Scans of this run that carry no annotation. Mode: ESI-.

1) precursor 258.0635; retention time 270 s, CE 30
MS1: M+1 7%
61.989 (100), 59.013 (43), 88.042 (40)

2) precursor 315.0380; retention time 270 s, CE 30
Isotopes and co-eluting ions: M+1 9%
80.966 (100), 255.235 (67), 164.981 (36), 59.020 (32), 57.978 (32), 217.007 (31), 59.014 (21), 230.950 (21)

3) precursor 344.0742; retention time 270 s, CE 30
201.022 (100), 202.027 (96), 134.048 (83), 59.015 (55), 110.986 (22), 158.034 (14), 60.021 (9), 78.959 (8), 167.010 (7)

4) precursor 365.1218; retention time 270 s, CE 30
126.022 (100), 59.015 (50), 141.006 (38), 147.097 (20)

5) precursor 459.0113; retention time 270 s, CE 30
354.962 (100), 317.002 (84), 298.996 (61), 372.957 (57), 301.032 (51), 415.234 (36), 159.020 (33), 300.977 (31), 217.004 (26), 114.058 (25)

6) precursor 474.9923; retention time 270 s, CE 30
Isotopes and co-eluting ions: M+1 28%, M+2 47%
317.007 (100), 298.993 (89), 217.009 (54), 159.012 (29), 316.944 (27), 314.957 (16), 314.968 (16), 272.959 (15), 240.963 (9), 288.072 (5)

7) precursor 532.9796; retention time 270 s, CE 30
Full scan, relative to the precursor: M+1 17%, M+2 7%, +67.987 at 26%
374.993 (100), 217.000 (66), 473.257 (16)

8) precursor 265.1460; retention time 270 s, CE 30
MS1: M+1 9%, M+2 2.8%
96.960 (100), 265.148 (64), 59.017 (8), 59.012 (6)

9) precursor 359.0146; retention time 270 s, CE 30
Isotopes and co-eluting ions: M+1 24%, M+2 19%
217.001 (100), 201.024 (36), 59.014 (35), 173.011 (25), 157.034 (5), 156.978 (3), 315.176 (3), 285.188 (3), 130.090 (2)

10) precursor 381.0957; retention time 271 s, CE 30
304.071 (100), 201.030 (72), 217.004 (66), 260.964 (62), 303.055 (55), 149.098 (54), 275.072 (53), 308.063 (22)

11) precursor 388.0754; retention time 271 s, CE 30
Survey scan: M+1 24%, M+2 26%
256.979 (100), 159.013 (98), 284.976 (53)

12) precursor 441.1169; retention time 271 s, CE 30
217.002 (100), 381.104 (44), 323.095 (34), 352.057 (33), 331.064 (26), 147.091 (15), 304.074 (14), 201.023 (14), 59.015 (11), 262.047 (10)

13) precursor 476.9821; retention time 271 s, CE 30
334.965 (100), 416.955 (42), 334.998 (12)

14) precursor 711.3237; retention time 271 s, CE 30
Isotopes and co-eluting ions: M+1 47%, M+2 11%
711.323 (100), 431.185 (11), 596.259 (5)

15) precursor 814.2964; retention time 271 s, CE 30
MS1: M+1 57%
814.299 (100), 770.317 (8), 538.276 (5), 538.295 (1)

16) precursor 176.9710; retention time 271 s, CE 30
59.015 (100)

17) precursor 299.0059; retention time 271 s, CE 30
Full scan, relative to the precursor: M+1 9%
59.015 (100), 173.017 (59), 217.003 (48), 156.982 (39), 174.987 (7), 201.027 (5)

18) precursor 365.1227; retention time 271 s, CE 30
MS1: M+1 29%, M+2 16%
149.110 (100), 189.104 (66), 307.112 (51), 201.024 (41), 147.093 (23), 275.093 (16), 270.038 (16), 98.022 (10)

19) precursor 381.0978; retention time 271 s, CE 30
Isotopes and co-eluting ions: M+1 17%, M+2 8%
289.041 (100), 207.997 (85), 149.104 (54), 304.071 (51), 217.009 (43), 59.014 (34), 189.105 (20), 156.978 (18)

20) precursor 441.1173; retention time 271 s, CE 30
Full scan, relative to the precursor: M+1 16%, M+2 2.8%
217.005 (100), 323.090 (38), 381.099 (36), 348.065 (24), 308.067 (23), 149.109 (22), 201.028 (20), 363.090 (17), 352.060 (16), 381.116 (14)

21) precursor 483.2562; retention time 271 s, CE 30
439.232 (100), 382.206 (27)

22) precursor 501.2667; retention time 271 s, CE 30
217.005 (100), 501.272 (88), 201.025 (30), 471.263 (28), 359.022 (20), 343.041 (19), 288.069 (7), 358.999 (5)

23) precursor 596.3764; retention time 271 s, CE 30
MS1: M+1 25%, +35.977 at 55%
411.259 (100), 596.380 (69), 460.948 (45)

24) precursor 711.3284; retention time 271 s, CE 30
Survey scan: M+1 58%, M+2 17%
711.322 (100), 596.275 (10), 431.194 (8), 414.166 (6)

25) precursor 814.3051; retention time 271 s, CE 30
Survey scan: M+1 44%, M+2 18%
814.299 (100), 538.274 (8), 702.341 (7), 770.326 (6), 110.037 (3), 736.325 (1)

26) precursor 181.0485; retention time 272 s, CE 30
96.023 (100)

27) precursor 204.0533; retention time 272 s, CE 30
59.017 (100), 60.015 (60), 130.084 (36), 61.989 (16)

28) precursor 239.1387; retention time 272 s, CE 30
160.958 (100), 59.015 (96), 178.965 (62), 223.027 (55), 116.972 (30), 160.970 (24)

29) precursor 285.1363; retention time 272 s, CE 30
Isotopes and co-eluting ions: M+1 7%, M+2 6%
61.988 (100), 191.104 (51), 189.111 (42), 59.016 (35), 202.984 (17)

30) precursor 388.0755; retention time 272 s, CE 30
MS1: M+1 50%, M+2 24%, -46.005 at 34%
212.086 (100), 169.993 (45)

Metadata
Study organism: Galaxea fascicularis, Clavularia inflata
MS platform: ABI Sciex 6600 TripleTOF
Preparation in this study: Frozen holobiont ground, extracted with methanol/acetonitrile/water (2:2:1), dried, reconstituted in acetonitrile/water; HILIC (BEH Amide) LC-MS/MS on TripleTOF 6600, IDA, positive and negative modes.
Material: whole coral holobiont
Time: 72 h
Treatment: control (27 °C)
Method: HILIC, negative mode
Run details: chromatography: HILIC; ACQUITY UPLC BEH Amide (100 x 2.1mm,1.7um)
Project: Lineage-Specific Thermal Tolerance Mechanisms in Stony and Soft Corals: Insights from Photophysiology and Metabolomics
